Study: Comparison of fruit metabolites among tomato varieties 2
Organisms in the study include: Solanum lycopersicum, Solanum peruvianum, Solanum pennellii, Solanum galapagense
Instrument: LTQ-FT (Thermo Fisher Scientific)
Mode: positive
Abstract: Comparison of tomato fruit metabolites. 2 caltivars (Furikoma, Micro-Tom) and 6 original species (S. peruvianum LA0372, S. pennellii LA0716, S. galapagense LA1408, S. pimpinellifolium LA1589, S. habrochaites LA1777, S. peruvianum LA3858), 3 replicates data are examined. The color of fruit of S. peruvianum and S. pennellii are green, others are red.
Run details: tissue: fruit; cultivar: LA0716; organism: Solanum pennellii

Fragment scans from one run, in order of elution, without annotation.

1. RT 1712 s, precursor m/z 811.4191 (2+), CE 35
strong (>30%): 736.736 680.509 737.556
medium (5-30%): 666.375 1165.534 788.506 722.808 679.797 1164.488 794.110 1066.440 1222.578 1166.556
weak (<5%): 1221.649 1065.453 793.417 995.478 723.502 727.943 728.602 994.363 671.471

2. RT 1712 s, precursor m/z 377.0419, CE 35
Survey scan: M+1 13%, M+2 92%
strong (>30%): 308.999 308.151

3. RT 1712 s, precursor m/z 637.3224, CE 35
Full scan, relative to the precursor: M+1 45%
strong (>30%): 619.281 475.334 601.253 493.239 576.335
medium (5-30%): 283.224 577.456 211.151 457.316 411.240 583.261 355.246 301.191 295.225 439.228 565.345 491.298 209.196 383.359 191.197 319.244 337.359

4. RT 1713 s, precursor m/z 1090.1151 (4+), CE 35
strong (>30%): 1412.672 1574.217 1209.483 721.974
medium (5-30%): 955.909 1236.585 785.840 1049.812 1037.418 766.974 942.972 942.241 1457.722 710.390 777.370 1532.571 1272.322 597.478 842.421 886.214 1191.552 1141.972

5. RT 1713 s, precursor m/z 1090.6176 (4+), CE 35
strong (>30%): 1413.486 1050.289 1575.417 786.099 1574.612
medium (5-30%): 1038.237 722.691 1037.414 767.136 1209.478 1412.626 1393.983 1210.563 1458.928 1030.458 1144.365 605.704 1236.834 1457.975 1394.903 1143.262 1142.326

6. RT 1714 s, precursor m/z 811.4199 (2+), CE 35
strong (>30%): 737.207 680.607 736.547
medium (5-30%): 1165.435 722.956 666.282 788.371 679.793 1222.577 793.607 1066.500 666.964 789.097 802.203 1164.338 1166.541
weak (<5%): 1065.569 728.447 308.088 995.380 1221.672 727.718

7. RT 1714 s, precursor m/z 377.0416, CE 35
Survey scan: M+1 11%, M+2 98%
strong (>30%): 309.049
medium (5-30%): 307.964

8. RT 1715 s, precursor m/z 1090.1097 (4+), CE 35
strong (>30%): 1412.931 1574.628 1050.026 1037.915 721.804 785.914 1209.621
medium (5-30%): 1394.049 766.922 786.540 1236.822 1458.127 956.114 942.419 1210.572 1030.609 1457.447 899.136 1272.672 710.452 1029.641 854.550

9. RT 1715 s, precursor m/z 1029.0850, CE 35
strong (>30%): 600.420 971.920 947.111 610.334 977.885 775.016 601.599 496.735 866.458
medium (5-30%): 719.421 862.445 611.402 883.302 607.248 412.308 867.477 913.745 978.702 871.585 715.358 723.250 469.117

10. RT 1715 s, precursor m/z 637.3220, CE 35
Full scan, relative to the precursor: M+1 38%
strong (>30%): 619.329 475.368 493.201 601.354 577.398
medium (5-30%): 411.247 457.425 283.120 576.374 355.294 211.089 509.253 425.286 301.339 383.303 583.160 439.336 527.356 545.304 337.273 498.988 393.172

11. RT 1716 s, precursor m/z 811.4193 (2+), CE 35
strong (>30%): 736.742 680.343 737.496
medium (5-30%): 788.419 1165.536 666.227 793.633 722.804 1164.549 1066.347 1222.599 789.228 1166.502 728.095 1065.287 995.352
weak (<5%): 1221.566 681.510 994.419 667.028 802.029 794.621

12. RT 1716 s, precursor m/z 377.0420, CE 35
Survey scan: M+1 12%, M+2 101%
strong (>30%): 309.015
medium (5-30%): 308.005
